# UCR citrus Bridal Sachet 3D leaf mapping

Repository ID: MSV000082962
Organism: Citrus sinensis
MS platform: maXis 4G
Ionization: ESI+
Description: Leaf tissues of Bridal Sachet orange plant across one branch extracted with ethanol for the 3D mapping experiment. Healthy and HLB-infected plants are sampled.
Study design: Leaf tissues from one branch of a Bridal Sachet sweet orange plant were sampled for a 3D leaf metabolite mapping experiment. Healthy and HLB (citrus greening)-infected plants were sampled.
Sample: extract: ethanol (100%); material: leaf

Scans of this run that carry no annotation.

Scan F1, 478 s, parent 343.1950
peak_mz | Abund
:-: | :-:
131.0373 | 63
181.0404 | 48
204.0805 | 57
205.0893 | 67
218.0968 | 105
222.9319 | 86
231.9387 | 48
251.0775 | 117
276.8936 | 79
277.0979 | 63
292.9165 | 63
297.0066 | 54
299.8800 | 38
308.1354 | 95
316.8854 | 63
321.1711 | 57
322.0438 | 44
325.2727 | 73
326.1202 | 51
327.1881 | 76
327.2133 | 63
331.8700 | 127
341.2513 | 63
343.1926 | 999

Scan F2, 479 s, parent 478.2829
peak_mz | Abund
:-: | :-:
87.0447 | 112
133.0878 | 132
159.0186 | 127
165.0878 | 127
166.0900 | 327
177.1112 | 180
190.9663 | 88
210.1139 | 136
221.1011 | 141
227.0915 | 93
232.1303 | 122
233.2006 | 171
234.9102 | 68
251.8293 | 83
285.8784 | 102
309.1046 | 78
330.7603 | 97
331.1730 | 73
364.0404 | 102
370.7260 | 156
408.8505 | 68
411.2186 | 117
414.7423 | 102
417.0020 | 78
432.9485 | 112
451.2265 | 93
455.0174 | 68
464.2662 | 146
467.3212 | 112
475.2838 | 273
475.3273 | 166
475.7972 | 141
476.3124 | 93
478.2808 | 999

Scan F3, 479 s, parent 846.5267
peak_mz | Abund
:-: | :-:
90.0638 | 60
122.0639 | 40
127.0337 | 49
162.0200 | 43
199.1002 | 58
212.1419 | 63
237.9672 | 76
257.1295 | 40
259.1091 | 52
261.1001 | 47
268.0581 | 52
299.9277 | 43
304.2393 | 43
317.2000 | 40
419.2155 | 45
420.2250 | 58
438.3818 | 67
441.1820 | 52
463.2248 | 49
464.2643 | 40
489.7425 | 43
507.2678 | 74
568.3001 | 69
627.0115 | 52
679.6590 | 43
685.3630 | 56
745.2252 | 45
773.4247 | 114
785.1227 | 60
801.0018 | 43
807.9949 | 269
840.5463 | 49
842.5646 | 166
843.5669 | 58
844.5735 | 87
846.5266 | 999

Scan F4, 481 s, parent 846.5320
peak_mz | Abund
:-: | :-:
91.0561 | 78
132.0203 | 125
179.0506 | 82
183.9567 | 82
220.0570 | 82
235.1939 | 110
299.9280 | 145
300.9424 | 71
308.0829 | 86
331.1745 | 98
342.9037 | 98
345.0621 | 74
392.1667 | 74
435.2258 | 118
523.2681 | 90
532.3419 | 118
535.8819 | 90
542.2356 | 137
556.8150 | 74
558.9387 | 110
563.9894 | 94
603.9030 | 133
610.0135 | 82
615.8850 | 121
718.8184 | 86
733.0787 | 106
755.8001 | 78
766.9427 | 82
808.0096 | 372
833.1121 | 82
840.0408 | 78
842.5839 | 325
843.1769 | 90
843.5847 | 145
844.7872 | 114
846.5303 | 999

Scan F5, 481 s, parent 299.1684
peak_mz | Abund
:-: | :-:
129.0691 | 293
152.0581 | 569
196.0842 | 999
204.9324 | 603
207.0534 | 379
209.0651 | 345
230.1368 | 327
232.9313 | 327

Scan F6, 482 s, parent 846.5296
peak_mz | Abund
:-: | :-:
75.0708 | 82
118.0539 | 70
135.0762 | 72
171.0647 | 91
172.0628 | 58
199.0929 | 70
200.1060 | 53
233.1865 | 51
243.1198 | 87
287.1466 | 55
292.9240 | 48
308.0914 | 77
343.1902 | 65
347.1448 | 63
375.1942 | 55
419.2236 | 118
422.8944 | 51
433.9536 | 53
506.1366 | 51
507.2549 | 51
538.3075 | 72
552.3073 | 53
580.0698 | 96
581.9581 | 60
611.3339 | 60
612.3517 | 53
643.7425 | 77
650.7957 | 55
741.4805 | 55
756.9307 | 84
808.0052 | 212
808.9956 | 106
825.5609 | 63
842.5870 | 113
843.5753 | 65
846.5296 | 999

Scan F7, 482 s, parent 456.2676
peak_mz | Abund
:-: | :-:
89.0606 | 208
155.0668 | 95
177.0880 | 108
210.1155 | 61
217.1039 | 74
218.0983 | 91
233.1812 | 82
234.1977 | 99
260.1578 | 74
273.1228 | 117
290.9486 | 112
326.1965 | 82
329.1676 | 91
335.8415 | 78
348.1788 | 160
348.2108 | 112
391.2449 | 95
397.2435 | 87
407.1883 | 99
424.8040 | 65
436.0020 | 74
438.3938 | 151
443.2474 | 78
445.2693 | 65
453.2523 | 104
453.7564 | 186
454.2358 | 56
454.2947 | 169
456.2726 | 999

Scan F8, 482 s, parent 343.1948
peak_mz | Abund
:-: | :-:
82.9433 | 36
133.0862 | 143
163.0248 | 79
177.0088 | 79
177.1113 | 55
197.1533 | 58
219.1227 | 46
251.0775 | 61
251.1280 | 58
278.8412 | 42
281.0049 | 79
283.9489 | 46
297.9330 | 64
308.8705 | 97
327.1967 | 121
341.2439 | 79
343.1970 | 999

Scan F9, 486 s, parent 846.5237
peak_mz | Abund
:-: | :-:
126.0454 | 62
138.0878 | 51
155.0771 | 69
163.0324 | 58
174.0492 | 42
243.1253 | 56
246.1104 | 54
262.1096 | 45
287.1469 | 47
306.2378 | 40
347.1528 | 42
353.1569 | 42
415.0605 | 54
435.2368 | 49
438.2044 | 40
441.8884 | 54
602.8296 | 47
637.9177 | 40
655.9592 | 74
665.0200 | 60
675.9924 | 42
693.9937 | 40
698.8276 | 54
713.4560 | 62
739.4890 | 54
744.3593 | 51
773.4370 | 62
774.6703 | 49
789.5013 | 54
808.0007 | 294
815.4532 | 54
842.5646 | 145
842.6109 | 80
844.5267 | 47
844.7222 | 69
846.5230 | 999

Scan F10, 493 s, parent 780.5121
peak_mz | Abund
:-: | :-:
83.0492 | 59
89.0569 | 121
122.0702 | 59
123.0795 | 57
131.0688 | 97
133.0855 | 203
163.1060 | 57
165.0898 | 55
176.0967 | 59
177.1105 | 92
219.1231 | 69
233.1615 | 62
233.1969 | 151
235.1998 | 57
252.0044 | 55
271.1103 | 69
277.2144 | 235
278.2194 | 94
291.0390 | 55
309.1846 | 55
321.1756 | 57
399.1087 | 69
443.2511 | 57
465.2277 | 87
499.9955 | 69
518.8286 | 57
523.9372 | 59
573.2191 | 57
651.3566 | 64
655.3041 | 92
693.9953 | 139
713.4470 | 129
733.0140 | 57
736.4996 | 64
738.0895 | 64
780.5127 | 999

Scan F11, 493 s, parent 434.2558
peak_mz | Abund
:-: | :-:
87.0459 | 103
89.0614 | 82
90.9768 | 70
95.0474 | 86
131.0681 | 132
133.0833 | 238
156.9977 | 99
165.0915 | 107
166.0846 | 53
201.1245 | 95
227.9407 | 99
233.0371 | 99
233.1885 | 99
243.0142 | 132
272.8576 | 115
279.1643 | 156
292.9886 | 103
298.9159 | 119
300.9045 | 70
315.1693 | 82
349.1654 | 99
406.0323 | 95
415.3055 | 78
419.2273 | 62
428.9710 | 107
431.7299 | 74
432.2473 | 152
434.2550 | 999

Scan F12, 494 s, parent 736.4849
peak_mz | Abund
:-: | :-:
89.0577 | 38
117.0718 | 45
131.0727 | 84
134.0907 | 37
136.9196 | 37
147.0793 | 60
149.0861 | 42
161.1109 | 59
164.0755 | 52
165.0945 | 55
205.1055 | 77
213.0976 | 79
221.1347 | 42
223.1590 | 40
233.1888 | 204
247.9413 | 44
249.1326 | 99
265.1647 | 92
277.1495 | 64
277.2189 | 142
278.2154 | 149
279.1603 | 59
283.1799 | 38
321.2404 | 69
341.9016 | 42
343.2163 | 38
353.2015 | 40
356.9323 | 44
366.2758 | 55
398.2332 | 49
462.8728 | 52
531.5015 | 44
603.4113 | 67
668.9583 | 40
733.2824 | 45
736.4866 | 999
